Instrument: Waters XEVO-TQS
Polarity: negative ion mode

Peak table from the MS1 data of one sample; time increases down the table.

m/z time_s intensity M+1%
123.491 385 1.3e6 -
119.265 385 1.2e6 -
155.182 385 1.0e6 -
134.695 385 1.0e6 -
248.652 385 6.8e5 -
450.814 387 1.6e6 -
478.211 387 1.5e6 -
154.862 387 1.3e6 -
88.982 387 1.1e6 -
232.967 387 9.4e5 -
450.942 390 1.5e6 -
136.616 390 1.5e6 -
123.619 390 1.4e6 -
215.106 390 1.2e6 -
264.913 393 1.4e6 -
233.031 393 1.4e6 -
498.503 393 1.1e6 -
200.637 393 1.1e6 -
200.958 393 1.1e6 -
93.144 395 1.5e6 -
248.908 395 9.9e5 -
478.723 395 9.1e5 -
227.270 395 8.7e5 -
168.819 398 1.1e6 -
154.606 398 9.9e5 -
184.952 398 7.3e5 -
498.823 401 1.6e6 -
118.753 401 1.4e6 -
180.343 401 1.2e6 -
89.110 401 1.1e6 -
255.886 401 8.5e5 -
232.711 403 1.3e6 -
478.403 403 1.3e6 -
150.445 403 1.3e6 -
477.891 403 1.1e6 -
196.860 403 1.0e6 -
216.514 403 9.9e5 -
128.037 406 1.7e6 -
267.089 406 1.2e6 -
76.753 408 1.1e6 -
154.478 408 1.1e6 -
477.763 408 9.4e5 -
451.006 408 9.1e5 -
127.845 411 1.5e6 -
140.521 411 1.5e6 -
256.462 411 1.3e6 -
93.208 411 1.1e6 -
267.025 411 9.5e5 -
451.390 411 8.8e5 -
265.041 414 1.3e6 -
157.167 414 1.2e6 -
128.165 416 1.4e6 -
154.990 416 1.3e6 -
127.973 416 1.1e6 -
196.732 416 1.1e6 -
269.074 416 9.0e5 -
232.647 419 1.5e6 -
117.217 419 1.3e6 -
154.670 419 1.2e6 -
195.260 419 9.7e5 -
168.947 419 9.4e5 -
238.601 422 1.5e6 -
240.842 422 1.3e6 -
160.944 422 1.1e6 -
154.734 422 1.1e6 -
232.839 422 1.1e6 -
156.975 422 1.0e6 -
119.265 424 1.6e6 -
168.883 424 8.2e5 -
234.888 427 1.4e6 -
203.198 427 1.1e6 -
179.575 427 1.1e6 -
156.719 427 1.0e6 -
209.088 427 9.6e5 -
237.001 430 1.6e6 -
478.211 430 1.5e6 -
197.180 430 1.4e6 -
236.681 430 1.1e6 -
498.759 430 9.3e5 -
196.476 432 1.6e6 -
241.226 432 1.5e6 -
265.297 432 1.4e6 -
201.278 432 1.3e6 -
240.458 432 1.3e6 -
293.273 432 1.3e6 -
235.080 432 1.0e6 -
162.737 432 9.6e5 -
237.577 435 1.6e6 -
134.631 435 1.6e6 -
201.022 435 1.5e6 -
234.568 435 1.5e6 -
234.696 435 1.4e6 -
238.921 435 1.4e6 -
135.015 435 1.3e6 -
234.760 435 1.1e6 -
236.809 435 1.1e6 -
234.952 435 1.1e6 -
239.113 435 9.7e5 -
273.043 435 8.5e5 -
140.457 437 1.6e6 -
